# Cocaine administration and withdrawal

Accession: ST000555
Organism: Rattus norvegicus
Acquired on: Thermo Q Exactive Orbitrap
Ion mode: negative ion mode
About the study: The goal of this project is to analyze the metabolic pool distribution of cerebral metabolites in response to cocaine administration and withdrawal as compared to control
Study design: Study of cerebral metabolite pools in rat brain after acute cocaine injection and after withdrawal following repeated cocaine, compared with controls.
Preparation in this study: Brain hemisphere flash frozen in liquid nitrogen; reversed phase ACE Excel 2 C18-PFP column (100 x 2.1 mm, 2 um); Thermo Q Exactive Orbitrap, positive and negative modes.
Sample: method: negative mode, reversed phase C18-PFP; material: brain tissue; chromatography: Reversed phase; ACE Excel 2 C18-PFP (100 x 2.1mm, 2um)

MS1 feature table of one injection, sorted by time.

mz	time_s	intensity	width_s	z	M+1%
233.0	33	1.0e5	2	1	8
259.1	35	2.0e5	2	1	11
356.9	35	1.8e5	2	-	-
133.0	35	1.5e5	2	1	6
343.0	35	9.2e4	2	-	-
454.7	35	7.8e4	2	-	-
115.0	35	4.3e4	3	1	11
145.0	36	9.1e5	2	-	-
96.9	36	7.6e5	2	1	1
171.0	36	4.8e5	2	1	4
292.9	36	4.4e5	2	-	-
268.9	36	3.9e5	2	1	4
366.8	36	3.3e5	2	1	4
117.0	36	3.1e5	2	1	5
101.0	36	2.4e5	2	-	-
397.9	36	2.3e5	2	1	42
147.1	36	2.0e5	3	1	7
390.8	36	1.2e5	2	-	-
495.7	36	1.0e5	2	1	20
471.9	36	9.0e4	2	-	-
440.8	36	5.9e4	4	-	-
464.7	36	5.0e4	2	-	-
528.7	36	4.7e4	2	1	9
300.1	36	3.2e5	2	1	10
174.1	36	1.1e5	2	-	-
243.0	36	1.1e5	2	-	-
188.1	36	5.5e4	2	1	21
238.0	36	2.0e5	2	-	-
430.9	36	8.1e4	4	-	-
335.9	36	7.0e4	2	-	-
355.9	36	4.2e4	2	-	-
175.0	36	3.9e4	3	-	-
140.0	37	4.7e5	2	1	2
561.8	37	1.1e5	1	1	17
157.0	37	9.7e4	2	1	13
420.9	37	8.9e4	2	1	36
132.1	37	7.6e4	2	-	-
102.0	37	7.3e4	2	-	-
280.0	37	6.3e4	2	-	-
378.8	37	4.6e4	2	1	39
659.9	37	3.9e4	2	1	68
333.1	37	2.4e6	2	1	11
146.0	37	1.3e6	2	-	-
244.0	37	7.4e5	2	-	-
258.0	37	2.8e5	2	-	-
469.9	37	1.8e5	2	1	20
463.9	37	1.4e5	2	-	-
323.1	37	1.3e5	2	-	-
329.0	37	1.3e5	2	-	-
281.0	37	1.1e5	2	-	-
287.0	37	9.5e4	2	-	-
426.9	37	7.2e4	2	1	22
604.9	37	7.0e4	2	-	-
835.8	37	5.5e4	2	-	-
744.9	37	4.4e4	2	-	-
241.1	37	4.2e4	2	-	-
658.8	37	4.2e4	2	-	-
787.9	37	4.1e4	1	-	-
666.9	37	4.0e4	2	-	-
128.1	37	3.8e4	2	-	-
218.0	38	2.8e5	2	1	10
364.8	38	9.2e4	2	-	-
358.9	38	8.8e4	2	-	-
361.0	38	7.9e4	4	-	-
652.8	38	6.9e4	2	-	-
518.9	38	6.9e4	3	-	-
656.7	38	6.4e4	2	-	-
547.9	38	5.0e4	2	-	-
515.8	38	4.8e4	2	-	-
154.0	38	4.4e4	2	-	-
352.9	38	4.1e4	2	-	-
228.1	38	3.9e4	2	-	-
176.0	38	3.8e4	2	-	-
195.0	38	1.7e6	2	1	7
165.0	38	1.9e5	2	-	-
391.0	38	1.3e5	2	1	27
565.1	38	8.8e4	2	-	-
135.0	38	1.4e5	2	-	-
606.1	39	1.0e5	2	1	25
271.1	39	5.1e4	2	-	-
266.1	39	3.9e4	4	-	-
124.0	39	5.5e5	3	1	6
245.0	39	2.3e5	2	1	11
104.1	39	1.1e5	2	-	-
236.1	39	1.1e5	2	-	-
228.9	39	9.5e4	2	-	-
131.1	39	7.5e4	4	-	-
208.0	39	6.8e4	2	-	-
292.0	39	5.4e4	2	-	-
313.9	39	5.3e4	2	-	-
250.9	39	5.1e4	2	-	-
224.0	39	4.7e4	2	-	-
329.9	39	4.6e4	2	-	-
429.0	39	3.8e4	2	-	-
214.1	40	1.1e6	2	1	8
145.0	40	7.7e5	2	-	-
266.9	40	9.2e4	3	-	-
88.0	40	7.9e4	2	-	-
388.9	40	6.7e4	2	1	30
335.9	40	6.3e4	2	-	-
488.7	40	4.9e4	2	1	37
320.0	40	4.8e4	4	-	-
344.7	40	4.8e4	1	-	-
183.0	40	4.5e4	4	-	-
457.9	40	4.2e4	3	1	48
284.1	40	4.0e4	3	-	-
505.0	40	3.9e4	2	-	-
118.0	40	2.3e5	3	-	-
305.1	40	1.3e5	3	-	-
400.9	40	1.0e5	3	1	35
304.1	40	6.8e4	3	-	-
311.1	40	6.1e4	2	-	-
416.0	40	4.4e4	2	1	29
252.1	40	4.4e4	4	-	-
283.1	40	3.9e4	4	-	-
399.9	40	3.9e4	2	-	-
325.0	40	3.1e5	2	1	21
332.1	40	2.0e5	3	-	-
318.0	40	1.6e5	2	1	22
298.1	40	1.5e5	3	1	27
393.9	40	1.3e5	3	1	29
331.2	40	6.1e4	3	-	-
393.1	40	5.1e4	3	-	-
268.0	40	4.4e4	3	-	-
179.0	41	2.9e6	2	1	6
89.0	41	4.1e5	2	1	7
373.1	41	2.4e5	3	1	16
113.0	41	1.3e5	2	-	-
184.1	41	1.1e5	2	-	-
143.1	41	1.1e5	2	-	-
286.1	41	1.0e5	2	-	-
260.9	41	9.3e4	2	1	15
435.9	41	9.0e4	2	1	29
324.2	41	6.5e4	3	-	-
93.1	41	6.4e4	2	-	-
92.0	41	5.7e4	2	-	-
149.1	41	5.6e4	2	-	-
166.2	41	5.0e4	2	-	-
263.0	41	4.9e4	3	-	-
105.1	41	4.7e4	4	-	-
434.6	41	4.3e4	2	-	-
411.0	41	4.1e4	2	-	-
186.1	41	1.1e6	2	1	11
366.1	41	6.4e5	2	1	17
359.0	41	6.2e5	2	1	13
185.1	41	3.8e5	2	-	-
119.0	41	2.5e5	2	1	8
161.0	41	2.4e5	3	1	10
365.2	41	1.8e5	2	-	-
225.0	41	1.7e5	2	1	16
101.1	41	1.4e5	3	1	15
232.1	41	1.1e5	2	-	-
404.0	41	1.0e5	2	1	40
117.0	41	6.8e4	4	-	-
279.0	41	6.6e4	3	-	-
381.0	41	6.4e4	2	-	-
403.0	41	6.2e4	2	-	-
222.1	41	6.0e4	2	-	-
443.0	41	5.1e4	2	1	29
388.1	41	4.8e4	2	-	-
340.0	41	4.5e4	2	-	-
270.0	41	3.9e4	4	-	-
344.0	42	3.5e5	2	1	24
351.1	42	1.8e5	2	1	28
396.9	42	1.0e5	2	-	-
231.1	42	4.3e4	4	-	-
164.1	42	2.4e5	2	1	12
308.1	42	2.1e5	2	1	15
87.0	42	1.8e5	2	-	-
315.0	42	1.6e5	2	1	18
347.0	42	6.1e4	3	1	30
353.1	42	5.9e4	2	-	-
128.1	42	3.7e5	2	1	7
376.1	42	1.8e5	2	-	-
349.1	42	5.8e4	2	-	-
385.0	42	4.8e4	2	-	-
173.1	43	2.3e5	3	1	9
357.0	43	1.1e5	2	-	-
670.7	43	6.8e4	2	1	39
540.6	43	6.4e4	2	-	-
543.9	43	4.3e4	2	-	-
524.6	43	3.8e4	2	1	33
167.0	43	5.1e6	2	1	7
335.0	43	2.3e6	2	1	13
502.6	43	7.7e4	2	-	-
676.4	43	7.4e4	2	1	19
91.0	44	2.4e6	2	1	4
135.0	44	5.6e5	2	1	6
154.0	44	3.9e5	3	1	8
183.1	44	6.1e4	2	-	-
322.0	44	5.6e4	2	-	-
509.0	44	4.3e5	2	1	21
341.0	45	6.5e5	2	1	14
682.9	45	3.4e5	2	1	32
496.1	45	2.0e5	2	1	23
515.1	45	1.2e5	3	1	23
387.0	45	1.2e5	3	-	-
221.2	45	5.4e4	2	-	-
114.0	45	5.8e5	2	1	6
166.0	46	1.3e5	2	-	-
158.1	46	6.8e4	2	1	20
845.0	46	4.5e4	2	1	35
365.1	48	5.3e4	5	1	21
253.1	48	1.9e6	2	1	9
507.0	48	2.7e5	2	1	16
299.0	48	1.0e5	2	1	14
408.0	48	7.2e4	2	1	18
427.1	49	1.4e5	2	1	19
173.1	49	1.2e5	3	-	-
677.1	50	9.4e4	3	1	34
503.1	51	1.2e6	4	1	19
549.0	51	8.4e4	4	1	24
389.1	51	1.3e5	2	1	22
116.0	52	4.0e5	2	1	5
179.0	53	1.6e5	2	1	9
151.0	55	2.4e5	2	1	12
304.1	55	1.7e5	2	1	12
235.0	55	5.6e4	2	-	-
665.1	57	9.0e5	3	1	25
382.1	57	6.7e4	2	1	19
196.0	58	1.6e5	2	1	13
862.1	58	5.0e4	3	1	30
415.2	59	2.2e5	4	1	18
665.1	61	6.9e5	3	1	26
283.1	61	7.5e4	2	1	13
201.1	61	5.6e4	6	1	11
867.2	61	4.0e4	3	1	37
305.1	62	8.4e4	2	1	11
363.0	62	6.7e4	2	1	16
181.0	63	1.3e5	2	1	8
192.0	64	2.8e5	3	1	10
148.1	65	1.5e5	3	1	9
299.9	65	4.9e4	2	1	15
151.0	65	6.1e5	2	1	7
979.1	65	1.6e5	2	1	45
349.2	66	7.8e4	2	1	17
357.1	66	5.7e4	3	1	23
978.4	66	3.8e4	2	-	-
122.0	68	5.7e4	2	1	10
165.0	68	4.7e4	3	1	14
827.1	69	1.4e6	5	1	28
183.0	69	6.9e4	4	-	-
346.1	72	8.8e4	2	1	14
168.0	75	8.6e4	2	1	12
989.2	78	1.7e6	4	1	36
223.0	79	1.5e5	2	1	12
242.0	79	1.1e5	2	-	-
236.1	83	9.4e4	2	1	12
737.4	83	1.1e5	2	1	13
818.4	83	4.2e5	2	1	17
130.0	83	3.0e5	2	1	7
900.0	83	2.6e5	2	1	6
344.2	83	3.9e4	2	1	18
899.3	84	2.7e5	2	-	-
278.1	84	3.2e5	2	1	11
980.3	84	2.7e5	2	1	40
981.0	84	2.0e5	4	-	-
557.0	84	1.8e5	2	1	25
318.0	84	1.5e5	2	1	14
521.9	86	2.2e5	2	1	24
243.0	86	1.5e6	2	1	10
486.9	86	6.3e5	2	1	20
111.0	86	4.2e5	2	-	-
393.1	86	1.1e5	2	1	17
289.0	86	6.7e4	2	1	21
386.2	86	4.7e4	1	1	17
133.1	86	9.2e5	2	1	7
377.1	86	7.4e4	2	1	12
130.0	87	4.7e5	2	1	7
462.1	87	9.1e4	2	1	24
218.1	88	1.6e6	2	1	11
437.1	88	4.1e5	2	1	19
257.1	89	6.6e4	2	1	16
232.0	89	4.7e4	2	1	14
501.2	89	4.5e4	2	1	24
204.0	89	3.9e4	2	1	19
384.1	89	8.7e4	2	1	19
247.1	90	1.3e5	2	1	14
243.1	90	4.2e4	2	-	-
443.3	91	2.5e5	2	1	27
283.1	91	5.6e4	2	1	15
314.1	92	6.3e4	2	1	19
216.1	92	4.1e4	2	1	12
405.2	93	2.8e5	2	1	18
811.1	93	5.5e4	2	1	34
673.1	94	1.9e5	1	1	34
267.1	94	4.0e6	2	1	12
535.0	94	8.0e5	2	1	21
802.8	94	4.4e5	2	1	41
275.1	94	2.6e5	2	1	16
802.2	94	9.4e4	2	-	-
135.0	94	6.5e4	2	1	7
697.1	95	9.8e4	1	-	-
208.2	95	5.3e4	2	1	13
429.2	95	1.4e5	2	1	17
380.2	96	2.0e5	2	1	17
282.1	97	1.2e6	2	1	13
565.1	97	1.1e5	2	1	34
848.0	97	9.1e4	2	1	30
412.1	97	8.8e4	2	1	28
203.0	98	7.9e4	2	1	13
251.1	99	6.0e4	2	-	-
344.0	100	8.0e4	2	1	20
437.2	101	4.6e4	2	1	20
274.1	101	4.2e4	2	1	17
157.1	101	4.8e4	2	1	12
933.4	102	1.1e5	2	1	49
176.0	102	5.4e4	3	1	12
250.1	102	5.1e4	2	-	-
369.2	103	1.2e5	2	1	17
238.1	104	1.1e5	2	1	19
400.2	105	4.4e4	2	-	-
416.2	106	1.1e5	2	1	22
279.1	106	6.8e4	2	1	21
267.1	107	1.5e5	2	1	15
426.2	107	5.6e4	2	1	25
369.2	109	1.5e5	2	1	21
585.1	109	5.5e5	2	1	22
292.1	109	5.0e5	2	1	14
207.0	109	8.6e4	2	-	-
395.1	110	9.1e4	2	1	17
233.0	111	7.1e5	2	1	10
243.1	111	4.6e4	2	1	12
296.1	111	6.6e4	2	1	14
364.3	112	4.9e4	2	1	17
352.1	113	4.8e4	2	1	20
411.2	113	7.1e4	2	1	21
453.3	114	7.0e4	2	1	23
218.1	116	5.3e4	2	-	-
345.1	116	4.9e4	1	1	27
715.3	116	4.3e4	2	1	40
172.1	116	9.7e5	2	1	10
171.3	116	8.3e4	2	-	-
549.2	117	4.5e4	2	1	37
368.2	117	9.6e4	2	1	37
274.1	118	5.3e5	2	1	13
164.0	118	4.9e5	2	1	11
434.1	118	3.9e4	2	1	24
217.0	118	1.9e5	2	1	10
222.0	119	1.5e5	2	1	13
489.0	119	5.2e4	2	1	26
266.0	120	6.3e4	2	1	16
680.3	121	5.2e4	4	1	46
345.2	122	9.9e4	2	1	18
518.2	124	4.5e5	2	1	25
258.0	124	2.4e5	2	1	11
777.0	124	9.2e4	3	1	41
235.1	124	5.9e4	2	1	11
680.3	125	4.2e4	2	1	34
363.1	127	9.5e4	2	1	17
188.0	128	3.2e5	2	1	12
515.0	128	6.6e4	2	1	36
144.0	128	3.8e4	2	1	16
326.1	128	1.7e5	2	1	20
683.0	129	1.3e5	2	1	31
518.2	129	7.7e4	2	1	26
874.9	129	6.9e4	2	1	32
356.1	130	1.7e6	2	1	21
712.9	130	8.5e5	2	1	42
712.3	130	1.8e5	2	-	-
751.9	130	3.9e4	2	1	66
564.9	130	6.1e5	2	1	25
564.2	130	1.6e5	3	-	-
395.2	130	7.2e4	2	1	23
727.0	130	5.1e4	2	1	30
859.2	130	3.9e4	2	1	50
208.1	131	3.1e6	2	1	13
417.2	131	1.0e6	2	1	30
416.3	131	3.1e5	2	-	-
722.0	131	7.8e4	2	1	50
439.3	131	6.8e4	2	1	35
648.4	131	5.7e4	2	1	64
365.1	131	5.6e5	2	1	19
573.9	131	2.4e5	2	1	30
412.0	131	3.9e5	2	1	27
272.1	131	1.4e5	2	1	16
549.2	131	1.2e5	2	1	39
411.2	131	8.6e4	2	-	-
500.4	131	6.6e4	2	1	29
434.3	131	4.0e4	2	1	20
544.1	132	2.6e5	2	1	26
568.8	132	1.2e5	2	1	42
427.2	132	7.1e4	2	1	34
203.0	132	2.3e6	2	1	12
407.0	132	7.9e5	2	1	24
429.2	132	8.8e4	2	1	37
222.1	133	8.7e4	2	1	18
633.2	133	7.8e4	2	1	47
241.1	133	5.8e4	2	1	18
839.2	133	4.6e4	2	1	82
258.1	133	4.9e4	2	1	17
420.2	133	4.2e4	3	1	19
260.2	133	3.8e4	2	1	23
356.1	135	2.2e5	2	1	15
249.1	137	2.7e5	2	1	16
499.0	137	8.7e4	2	1	28
176.0	138	7.4e4	2	1	13
423.2	138	4.5e4	2	1	31
194.1	139	6.3e5	2	1	11
389.0	139	4.7e4	2	1	27
